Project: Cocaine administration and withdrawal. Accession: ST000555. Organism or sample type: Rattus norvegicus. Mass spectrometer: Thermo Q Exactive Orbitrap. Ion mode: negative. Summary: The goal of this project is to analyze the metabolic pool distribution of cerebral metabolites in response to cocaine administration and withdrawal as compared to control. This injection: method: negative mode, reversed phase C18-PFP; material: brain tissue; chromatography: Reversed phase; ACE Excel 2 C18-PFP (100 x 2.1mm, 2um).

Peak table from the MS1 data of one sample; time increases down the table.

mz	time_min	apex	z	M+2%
730.2	4.03	5.8e3	-	-
883.5	4.04	2.2e4	1	23
757.8	4.04	8.7e3	-	-
781.2	4.04	7.7e3	-	-
805.9	4.04	5.6e3	-	-
442.3	4.06	1.5e4	1	-
940.1	4.06	1.2e4	-	-
825.4	4.06	6.7e3	-	-
332.1	4.06	2.6e4	1	-
794.4	4.06	1.7e4	-	-
793.0	4.06	6.4e3	-	-
803.6	4.06	5.9e3	-	-
845.4	4.07	2.9e4	-	-
827.6	4.07	1.9e4	-	-
317.1	4.07	7.4e3	-	-
161.1	4.07	6.0e3	-	-
253.2	4.08	7.6e3	-	-
250.4	4.08	6.8e3	-	-
978.6	4.08	6.3e3	1	-
733.9	4.08	6.1e3	-	-
155.2	4.09	1.5e4	-	-
410.3	4.09	1.1e4	-	-
413.4	4.09	9.6e3	-	-
784.8	4.09	8.3e3	-	-
738.8	4.09	6.0e3	1	-
271.2	4.09	1.3e4	1	-
228.9	4.09	6.9e3	-	-
154.2	4.09	5.8e3	-	-
985.2	4.10	5.9e3	-	-
531.2	4.11	3.2e4	1	21
321.2	4.11	9.1e3	1	-
615.0	4.11	6.6e3	1	-
399.3	4.12	6.1e3	-	-
838.7	4.13	2.2e4	1	-
143.1	4.13	1.6e4	-	-
592.9	4.13	8.9e3	-	-
782.5	4.13	8.6e3	-	-
793.1	4.13	7.3e3	-	-
637.2	4.13	7.0e3	-	-
141.2	4.13	2.0e4	-	-
274.2	4.13	1.9e4	1	-
700.6	4.13	1.6e4	1	-
442.3	4.13	1.0e4	-	-
305.3	4.13	8.5e3	-	-
629.1	4.13	7.3e3	1	-
297.4	4.13	6.3e3	-	-
767.5	4.13	6.0e3	-	-
594.3	4.14	3.4e4	1	14
296.7	4.14	2.1e4	-	-
768.5	4.14	1.7e4	1	-
906.2	4.14	1.3e4	1	-
616.4	4.14	1.1e4	-	-
681.7	4.14	9.4e3	1	-
906.7	4.14	9.3e3	1	-
870.1	4.14	6.9e3	-	-
544.5	4.14	6.6e3	1	-
526.3	4.14	5.7e3	-	-
294.0	4.15	8.2e3	-	-
197.1	4.15	8.2e3	-	-
362.3	4.15	6.2e3	1	-
417.4	4.15	5.8e3	-	-
850.1	4.15	5.7e3	-	-
949.7	4.16	1.2e4	-	-
749.5	4.16	6.2e3	-	-
332.2	4.16	5.8e3	1	-
410.3	4.16	3.6e4	1	-
127.1	4.16	7.8e3	-	-
466.3	4.17	1.3e4	1	-
549.6	4.17	7.5e3	-	-
250.8	4.18	1.4e4	-	-
502.3	4.18	1.2e4	1	15
524.2	4.18	6.0e3	-	-
791.4	4.19	1.4e4	-	-
589.3	4.19	8.9e3	1	-
528.4	4.19	8.0e3	-	-
314.3	4.19	5.8e3	-	-
484.3	4.19	6.4e3	-	-
412.4	4.20	6.3e3	-	-
257.3	4.21	1.2e4	1	-
493.3	4.21	9.5e3	1	-
385.1	4.22	1.3e4	1	24
468.3	4.22	1.1e4	-	-
235.2	4.22	8.8e3	-	-
872.0	4.23	2.1e4	-	-
653.8	4.23	1.2e4	-	-
297.2	4.23	8.6e3	1	-
719.8	4.24	7.3e3	-	-
436.3	4.24	7.1e3	-	-
206.8	4.24	6.9e3	-	-
224.2	4.25	7.8e3	-	-
413.3	4.27	9.6e3	-	-
676.5	4.27	6.0e3	-	-
281.2	4.28	1.6e4	1	-
358.3	4.28	8.3e3	1	-
431.3	4.29	1.8e4	1	-
357.4	4.29	1.7e4	-	-
356.6	4.30	7.9e3	-	-
334.8	4.30	5.8e3	-	-
274.3	4.31	7.0e3	-	-
347.2	4.31	1.1e4	1	-
